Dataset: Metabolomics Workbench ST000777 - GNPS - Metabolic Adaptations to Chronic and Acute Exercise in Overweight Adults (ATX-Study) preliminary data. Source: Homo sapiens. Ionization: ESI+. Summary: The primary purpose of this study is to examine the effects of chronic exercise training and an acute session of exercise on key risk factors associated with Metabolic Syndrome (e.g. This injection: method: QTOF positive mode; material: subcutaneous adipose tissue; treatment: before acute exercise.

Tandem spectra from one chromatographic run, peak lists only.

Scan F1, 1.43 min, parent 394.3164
mass/charge	intensity
227.201	78
229.934	7
271.975	7
293.173	5
316.189	7
377.269	100
377.327	6
394.319	30

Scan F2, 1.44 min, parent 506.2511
mass/charge	intensity
105.071	14
121.070	4
249.120	26
365.266	75
365.286	3
369.152	3
489.224	100
506.247	26

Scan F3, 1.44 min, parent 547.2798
mass/charge	intensity
59.065	27
71.085	7
133.087	14
165.093	7
184.070	7
273.213	5
291.236	14
383.142	81
487.182	12
529.378	25
530.370	100
530.391	19

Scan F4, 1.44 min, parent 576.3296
mass/charge	intensity
88.113	41
455.207	3
479.415	6
496.406	3
518.315	3
576.335	100

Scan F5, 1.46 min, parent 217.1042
mass/charge	intensity
54.992	4
98.980	14
217.101	100

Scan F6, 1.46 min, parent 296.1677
mass/charge	intensity
133.087	9
149.021	6
149.029	25
191.092	4
195.072	25
212.103	4
251.154	8
254.152	4
279.142	9
296.171	100

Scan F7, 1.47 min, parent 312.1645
mass/charge	intensity
57.072	3
73.030	18
89.063	11
102.093	4
133.088	7
161.090	7
183.101	45
239.143	30
239.164	8
267.140	16
267.148	14
277.210	7
295.135	11
312.167	100

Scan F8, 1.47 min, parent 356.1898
mass/charge	intensity
73.037	5
89.062	13
121.068	27
133.089	27
227.123	38
227.134	13
253.141	3
283.188	12
311.169	20
311.180	9
321.291	13
339.258	16
356.187	100

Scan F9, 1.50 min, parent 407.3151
mass/charge	intensity
123.118	12
286.928	9
324.205	94
334.283	100
407.314	11

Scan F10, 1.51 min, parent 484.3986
mass/charge	intensity
88.117	3
303.845	11
484.399	100

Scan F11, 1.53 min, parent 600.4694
mass/charge	intensity
89.056	2
133.088	3
415.259	26
459.257	2
518.305	4
518.323	11
540.287	8
583.422	12
583.433	11
600.463	100

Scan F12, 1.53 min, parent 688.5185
mass/charge	intensity
89.061	3
184.075	4
397.217	6
503.294	9
630.186	2
671.507	3
688.510	100

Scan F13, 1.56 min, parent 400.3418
mass/charge	intensity
57.075	3
73.030	6
85.029	6
88.114	15
89.058	5
121.067	9
133.084	10
133.092	2
165.091	7
183.100	2
205.102	7
233.190	9
271.154	45
277.220	4
283.187	3
327.201	14
339.979	3
341.263	7
355.200	15
383.279	48
383.306	2
400.341	100

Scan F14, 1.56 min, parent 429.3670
mass/charge	intensity
73.032	16
88.114	22
89.116	9
100.111	100
121.076	5
165.097	10
271.145	31
271.162	76
272.153	65
272.168	16
309.163	33
310.197	8
369.082	46
369.134	18
369.172	18
412.265	19

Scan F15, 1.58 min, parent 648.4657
mass/charge	intensity
89.064	1
133.090	4
165.092	1
184.072	2
261.214	1
279.158	2
305.246	7
553.136	3
619.155	7
631.430	13
631.454	8
648.470	100

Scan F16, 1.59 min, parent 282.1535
mass/charge	intensity
73.035	10
87.042	8
87.053	8
88.114	11
162.004	23
265.095	5
265.129	39
282.151	100

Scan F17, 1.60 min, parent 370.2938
mass/charge	intensity
71.081	7
71.090	15
73.062	8
121.067	34
121.081	5
131.035	15
163.093	11
165.087	9
175.066	35
227.130	100
241.108	34
241.133	41
325.150	32
335.232	32

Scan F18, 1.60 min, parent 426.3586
mass/charge	intensity
83.085	5
88.114	15
100.117	21
100.123	5
283.167	18
339.243	5
426.354	100

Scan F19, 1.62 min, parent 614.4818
mass/charge	intensity
111.092	3
133.082	3
496.160	22
555.145	9
555.172	40
597.439	4
597.468	18
614.486	100

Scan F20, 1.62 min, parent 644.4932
mass/charge	intensity
89.057	1
133.085	3
177.109	2
459.254	1
459.285	15
540.299	4
627.255	7
627.281	6
627.299	5
627.472	4
644.490	100

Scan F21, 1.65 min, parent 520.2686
mass/charge	intensity
105.066	7
119.089	13
383.137	3
383.179	3
503.236	100
520.276	18

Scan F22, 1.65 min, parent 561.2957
mass/charge	intensity
59.064	9
396.895	5
397.151	3
423.083	4
501.119	6
544.406	6
561.298	100

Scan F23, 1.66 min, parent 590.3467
mass/charge	intensity
88.113	28
133.088	1
493.392	1
510.421	6
530.113	2
530.140	4
530.161	1
590.344	100

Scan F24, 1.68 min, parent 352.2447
mass/charge	intensity
81.018	15
88.113	22
98.975	9
128.958	26
165.114	45
165.125	7
179.122	8
194.114	100
207.164	12
210.112	21
231.935	22
274.939	10
291.977	20
306.244	20
335.226	5
335.269	21
352.248	90

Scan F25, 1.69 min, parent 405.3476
mass/charge	intensity
123.120	3
256.977	2
266.205	4
284.953	2
332.255	33
343.104	2
343.190	5
370.260	3
388.192	2
388.224	3
388.321	1
405.349	100

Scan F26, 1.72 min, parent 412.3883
mass/charge	intensity
83.086	8
88.112	63
100.113	100
412.387	52

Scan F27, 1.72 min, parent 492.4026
mass/charge	intensity
88.113	6
102.128	23
251.036	3
251.053	6
281.164	13
307.110	30
363.171	64
369.016	8
419.237	42
475.296	100
492.395	13

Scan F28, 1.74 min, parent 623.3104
mass/charge	intensity
135.044	2
251.076	2
336.163	5
407.132	3
425.138	5
435.133	8
453.121	18
507.252	5
538.217	59
563.269	3
623.316	100

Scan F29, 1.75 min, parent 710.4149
mass/charge	intensity
135.040	3
384.280	3
425.125	3
510.214	4
538.226	43
616.171	14
623.302	33
623.338	23
650.132	100
650.219	4
650.270	4
666.221	8
693.457	2
710.413	62

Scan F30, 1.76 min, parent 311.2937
mass/charge	intensity
84.081	30
123.114	36
127.080	27
210.164	59
221.117	84
311.297	100
